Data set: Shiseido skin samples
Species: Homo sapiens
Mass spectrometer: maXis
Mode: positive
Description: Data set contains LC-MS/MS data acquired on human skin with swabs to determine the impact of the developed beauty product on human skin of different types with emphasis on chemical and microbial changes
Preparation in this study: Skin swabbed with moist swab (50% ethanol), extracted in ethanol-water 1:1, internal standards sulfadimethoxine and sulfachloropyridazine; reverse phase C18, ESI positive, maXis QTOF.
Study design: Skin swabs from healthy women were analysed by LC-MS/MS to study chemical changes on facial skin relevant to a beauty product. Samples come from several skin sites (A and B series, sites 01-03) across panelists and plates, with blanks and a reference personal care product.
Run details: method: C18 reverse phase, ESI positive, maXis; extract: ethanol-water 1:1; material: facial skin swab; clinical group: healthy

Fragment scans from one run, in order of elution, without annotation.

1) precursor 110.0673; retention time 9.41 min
110.069:10000|108.514:4497|99.509:1465

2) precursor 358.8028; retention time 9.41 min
190.902:10000|357.199:5386|154.921:2817|117.957:2781|189.039:2571|311.007:2429|223.885:2394|318.162:2324|356.286:2289|311.261:2218|175.023:1584

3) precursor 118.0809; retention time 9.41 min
118.084:10000|117.030:2109

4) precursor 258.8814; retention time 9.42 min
90.976:10000|178.107:2063|91.976:1906|223.066:1880|234.029:1697

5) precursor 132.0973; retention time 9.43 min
132.100:10000|112.016:2612|86.096:2476

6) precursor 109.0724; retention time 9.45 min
109.075:10000|108.071:1131

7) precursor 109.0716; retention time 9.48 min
109.075:10000|93.034:2094

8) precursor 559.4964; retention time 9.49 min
139.052:10000|222.981:8000|325.038:7820|342.776:7547|206.871:7273|404.994:7000|426.948:6910|158.965:6727|190.898:6453|166.045:6184|473.723:5816|424.012:5727|184.883:5273|356.217:5273

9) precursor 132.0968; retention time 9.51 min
112.016:10000|86.095:7208|115.962:3400

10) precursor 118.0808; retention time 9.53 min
118.087:10000|117.062:5562|118.123:2764|118.162:493

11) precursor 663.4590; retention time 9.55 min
158.964:10000|444.992:5147|285.809:4901|148.934:4706|545.011:4655|497.384:4559|294.028:4508|325.878:4460|243.995:3724|329.201:3529|445.824:3381|267.104:3333|115.981:2940|293.170:2892

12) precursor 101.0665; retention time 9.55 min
101.070:10000|96.866:291

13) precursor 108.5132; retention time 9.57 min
108.080:10000

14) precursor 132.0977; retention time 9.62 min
132.100:10000|86.100:4763|108.514:3413|109.512:2157|120.025:1896

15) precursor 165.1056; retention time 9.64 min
124.089:10000|125.071:9628|96.043:6072|122.080:2243

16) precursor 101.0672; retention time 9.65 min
101.071:10000|101.103:1482|101.166:508

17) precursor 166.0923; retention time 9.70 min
124.085:10000|125.082:5000|84.082:4330

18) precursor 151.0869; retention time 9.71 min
132.961:10000|92.047:7266|97.102:7172|110.057:6041|109.079:5848

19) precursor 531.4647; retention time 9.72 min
294.934:10000|528.416:9398|227.111:7983|360.919:6872|442.721:6569|512.283:6064|529.141:6064|336.803:5355|363.085:4953|476.980:2729|232.068:1818|276.869:1516

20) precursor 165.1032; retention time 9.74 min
165.105:10000|121.094:6162

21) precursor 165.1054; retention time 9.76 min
124.086:10000|148.104:2155|125.084:808

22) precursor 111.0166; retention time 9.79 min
99.950:10000

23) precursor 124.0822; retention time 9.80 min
83.057:10000|107.059:3844

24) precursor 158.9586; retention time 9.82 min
90.975:10000

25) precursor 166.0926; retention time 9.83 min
166.095:10000|125.070:3203|150.054:2326|84.059:2019|110.055:1821|124.086:1470|106.904:877

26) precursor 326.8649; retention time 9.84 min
158.964:10000|90.975:4827|139.088:3850|190.903:3562|82.945:3218|190.970:2443|236.957:2271|240.865:2069|159.973:1982|208.913:1609|325.278:1494|230.028:517

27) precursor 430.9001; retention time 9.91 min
226.954:10000|295.149:1915|227.953:1591|269.832:1456|324.880:1437|362.925:1245|367.323:1130|429.367:1111|314.816:1092|388.044:996|176.970:939|300.789:862|385.098:786|298.030:613

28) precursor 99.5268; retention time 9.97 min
88.023:10000|97.027:7539|97.008:4133|79.017:3508|87.000:1937|98.008:1691|89.000:926|96.008:833|74.935:662|88.001:591|96.875:443|91.008:429|79.994:412|94.939:376

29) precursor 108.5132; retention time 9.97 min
98.013:10000|88.020:2886|87.002:2668|89.960:2262|89.976:1794|96.008:1779|97.011:1576|77.996:1514|86.003:1498|101.910:1482|99.962:515|99.873:406

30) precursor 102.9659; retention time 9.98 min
84.959:10000|88.022:5161|97.027:4399|79.016:1956|100.033:765|80.017:524|90.017:500|86.874:345
